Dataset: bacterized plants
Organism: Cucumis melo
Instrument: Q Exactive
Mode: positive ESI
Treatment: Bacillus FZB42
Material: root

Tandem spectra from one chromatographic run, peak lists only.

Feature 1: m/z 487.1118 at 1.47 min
mz         norm. int.
107.0492   100
383.0652   60
295.0337   55
277.0232   52
219.0178   52
237.0287   35
193.0020   27
201.0069   11
84.9597    9
170.9969   8

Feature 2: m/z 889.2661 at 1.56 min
mz         norm. int.
383.0649   100
295.0333   43
277.0226   38
219.0177   32
107.0494   23
237.0272   17
193.0028   15
441.1066   10
487.1089   10
170.9969   5

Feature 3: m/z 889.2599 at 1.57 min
mz         norm. int.
383.0654   100
295.0327   44
277.0229   43
219.0176   30
107.0492   23
237.0280   23
193.0022   16
441.1107   15
459.0813   10
487.1154   9

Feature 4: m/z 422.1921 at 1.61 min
mz         norm. int.
107.0492   100
108.0525   39
109.0549   13

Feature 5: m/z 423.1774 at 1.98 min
mz         norm. int.
293.1163   100
149.0744   72
405.1690   39
180.0654   26
102.0376   17
126.0547   15
131.0639   13
103.0391   9
132.0479   9
127.0393   5

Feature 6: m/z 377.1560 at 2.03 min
mz         norm. int.
243.0877   100
151.0391   75
179.0703   40
147.0439   30
137.0598   24
359.1474   22
131.0480   5
157.0645   5
172.0880   4
362.2132   4

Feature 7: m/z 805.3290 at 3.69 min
mz         norm. int.
219.0180   100
237.0282   88
759.3284   82
717.3152   64
745.3138   60
341.0921   34
699.3076   27
537.2540   19
215.0594   17
415.1788   16

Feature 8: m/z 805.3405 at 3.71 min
mz         norm. int.
237.0284   100
219.0181   92
745.3116   86
717.3173   80
759.3274   79
699.3011   40
341.0918   40
213.0443   26
215.0590   25
415.1787   20

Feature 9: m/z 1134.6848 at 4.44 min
mz         norm. int.
481.2950   100
499.3048   59
463.2864   37
111.0801   10
437.2667   8
403.2634   7
189.1278   6
95.0489    5
123.0808   5
345.3126   5

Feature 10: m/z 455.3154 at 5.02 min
mz         norm. int.
353.2113   100
341.2119   72
437.3070   69
455.3204   57
97.1012    56
121.1010   41
309.1841   36
261.1475   35
107.0858   34
95.0854    34

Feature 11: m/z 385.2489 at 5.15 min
mz         norm. int.
249.1234   100
193.0608   67
385.2488   40
181.0608   15
165.0660   3

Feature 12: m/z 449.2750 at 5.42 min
mz         norm. int.
249.1235   100
193.0609   73
449.2738   26
181.0618   5
95.0855    4
165.0662   3
109.1011   3
107.0855   2
133.1014   2

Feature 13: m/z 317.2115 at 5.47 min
mz         norm. int.
173.0962   100
216.1510   92
215.1434   84
317.2141   64
257.1901   34
271.2063   21
221.1181   18
158.0725   15
285.1843   14
201.1280   14

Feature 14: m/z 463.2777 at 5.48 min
mz         norm. int.
227.0704   100
213.0910   47
241.0860   35
199.0752   18
259.0963   17
121.1013   5
181.0642   4
95.0858    4
81.0702    4
107.0856   4

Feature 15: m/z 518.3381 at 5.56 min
mz         norm. int.
375.1724   100
319.1094   45
431.2346   42
487.2975   24
263.0467   22
518.3392   8
477.3362   5

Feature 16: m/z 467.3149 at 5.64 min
mz         norm. int.
315.1957   100
467.3104   82
187.1120   74
135.1172   37
109.1013   29
81.0701    29
263.1399   29
95.0856    28
107.0855   24
123.1170   22

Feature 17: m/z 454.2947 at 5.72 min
mz         norm. int.
194.0451   100
250.1077   55
249.1236   36
193.0608   26
250.1281   24
181.0610   6
149.1326   3
182.0643   2
182.0453   2

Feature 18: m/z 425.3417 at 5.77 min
mz         norm. int.
287.2002   100
95.0857    68
425.3450   58
83.0857    52
81.0701    47
109.1012   41
407.3315   41
107.0855   34
121.1013   32
177.1641   29

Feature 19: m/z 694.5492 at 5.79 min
mz         norm. int.
86.0966    100
231.1705   40
447.3581   20
419.3632   19
185.1650   8
213.1599   6
465.3703   6
199.1806   5
564.4382   5
227.1752   4

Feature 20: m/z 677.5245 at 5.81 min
mz         norm. int.
86.0966    100
231.1705   48
447.3578   29
419.3619   23
185.1646   13
465.3688   9
213.1593   8
227.1761   4
199.1801   3
132.1020   3

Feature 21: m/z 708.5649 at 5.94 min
mz         norm. int.
86.0966    100
217.1549   77
475.3889   29
447.3940   23
185.1648   17
213.1602   17
592.4707   12
493.4009   7
118.0865   3
171.1488   3

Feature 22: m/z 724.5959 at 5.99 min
mz         norm. int.
86.0966    100
231.1704   36
421.3783   12
449.3695   12
87.1001    10
185.1649   10
213.1602   7
477.3966   5
232.1759   4
132.1022   3

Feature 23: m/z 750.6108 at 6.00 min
mz         norm. int.
86.0965    100
231.1705   42
447.3936   27
475.3887   19
185.1658   10
213.1603   8
592.4695   6
132.1018   4
199.1806   3
227.1756   3

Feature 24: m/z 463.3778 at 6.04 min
mz         norm. int.
139.0755   100
445.3693   66
127.0754   60
347.3301   26
417.3738   23
81.0699    23
177.0912   14
95.0853    13
109.0647   11
83.0858    11

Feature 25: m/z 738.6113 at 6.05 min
mz         norm. int.
86.0965    100
245.1858   38
199.1801   14
449.3693   10
421.3783   10
87.1000    9
227.1756   8
246.1887   6
580.4692   5
132.1016   4

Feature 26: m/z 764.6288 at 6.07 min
mz         norm. int.
86.0966    100
245.1861   34
475.3903   17
199.1804   15
447.3957   9
227.1768   5
200.1651   4
493.3992   3
492.1959   3
606.4875   3

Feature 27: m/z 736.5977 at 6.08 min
mz         norm. int.
86.0965    100
245.1863   39
475.3901   20
447.3940   15
199.1804   11
227.1759   8
606.4840   5
132.1019   5
200.1638   3
493.4008   3

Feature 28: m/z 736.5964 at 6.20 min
mz         norm. int.
86.0966    100
217.1551   56
475.4265   27
503.4209   25
213.1598   16
185.1650   15
620.4988   8
118.0866   3
155.1183   2
330.2411   2

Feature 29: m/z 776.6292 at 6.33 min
mz         norm. int.
86.0966    100
231.1707   52
529.4351   22
501.4422   17
185.1649   16
199.1790   3
297.0009   3
186.1495   3
252.2567   3
102.1096   3

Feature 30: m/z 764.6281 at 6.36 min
mz         norm. int.
86.0966    100
245.1861   33
503.4216   14
475.4259   13
199.1807   10
227.1760   8
132.1019   5
154.1593   3
521.4293   3
634.5162   3

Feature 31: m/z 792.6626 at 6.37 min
mz         norm. int.
86.0966    100
245.1862   53
503.4211   20
475.4247   17
199.1807   13
227.1747   11
634.5151   7
521.4324   6
200.1649   3
132.1018   2

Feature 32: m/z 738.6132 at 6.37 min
mz         norm. int.
86.0967    100
245.1864   46
477.4057   22
449.4112   14
199.1806   13
227.1756   9
608.5031   5
200.1657   3
495.4177   3
354.7127   2

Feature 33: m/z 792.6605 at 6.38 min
mz         norm. int.
86.0966    100
245.1864   36
503.4220   14
199.1808   12
475.4250   10
227.1749   9
132.1020   3
521.4291   3
200.1644   2
634.5149   2

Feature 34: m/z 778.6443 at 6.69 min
mz         norm. int.
86.0965    100
231.1704   45
531.4529   22
503.4559   12
199.1806   5
227.1756   5
185.1651   4
548.4776   2
213.1606   2

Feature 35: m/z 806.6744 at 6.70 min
mz         norm. int.
86.0966    100
231.1705   40
503.4568   20
531.4503   17
185.1652   10
213.1591   5
647.8088   3
627.3458   3
132.1024   3
486.1139   3

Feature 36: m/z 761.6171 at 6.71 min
mz         norm. int.
86.0966    100
231.1704   33
503.4568   18
531.4522   17
185.1649   10
132.1022   3
227.1747   3
199.1808   3
213.1612   3

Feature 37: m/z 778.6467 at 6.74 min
mz         norm. int.
86.0966    100
231.1701   53
503.4578   26
531.4497   23
185.1654   11
213.1600   7
549.4590   3
132.1018   3
406.3675   3
250.9091   3

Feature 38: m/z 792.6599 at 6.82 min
mz         norm. int.
86.0965    100
245.1859   28
531.4487   14
199.1807   13
503.4578   11
227.1763   6
200.1644   3
132.1020   3
662.5429   3
549.4653   3

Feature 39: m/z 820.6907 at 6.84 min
mz         norm. int.
86.0966    100
245.1857   39
531.4545   19
199.1806   12
503.4573   12
227.1757   9
662.5457   5
132.1018   4
200.1647   3
91.9129    3

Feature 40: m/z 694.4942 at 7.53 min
mz         norm. int.
495.2663   100
439.2036   53
607.3913   51
551.3284   46
383.1407   33
663.4533   31
327.0779   15
629.4033   2

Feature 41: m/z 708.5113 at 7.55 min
mz         norm. int.
497.2727   100
496.2696   87
609.3984   75
553.3362   64
665.4622   63
440.2061   47
441.2108   46
384.1439   33
552.3315   32
608.3904   26

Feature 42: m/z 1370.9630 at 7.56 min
mz         norm. int.
495.2658   100
439.2039   58
496.2689   54
551.3279   50
664.4568   48
663.4554   46
607.3911   37
552.3309   32
608.3962   28
383.1423   24

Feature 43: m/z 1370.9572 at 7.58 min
mz         norm. int.
495.2659   100
663.4531   52
551.3275   51
496.2693   49
664.4579   47
439.2037   45
607.3912   36
608.3929   32
440.2061   27
383.1412   26

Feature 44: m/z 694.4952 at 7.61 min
mz         norm. int.
495.2660   100
607.3915   54
439.2038   52
551.3277   50
663.4539   36
383.1410   29
327.0781   15

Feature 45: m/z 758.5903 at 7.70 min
mz         norm. int.
184.0734   100
120.9662   14
164.0083   13
86.0965    11
617.4526   10
124.9997   6
715.4285   4
93.0698    3
595.4705   3
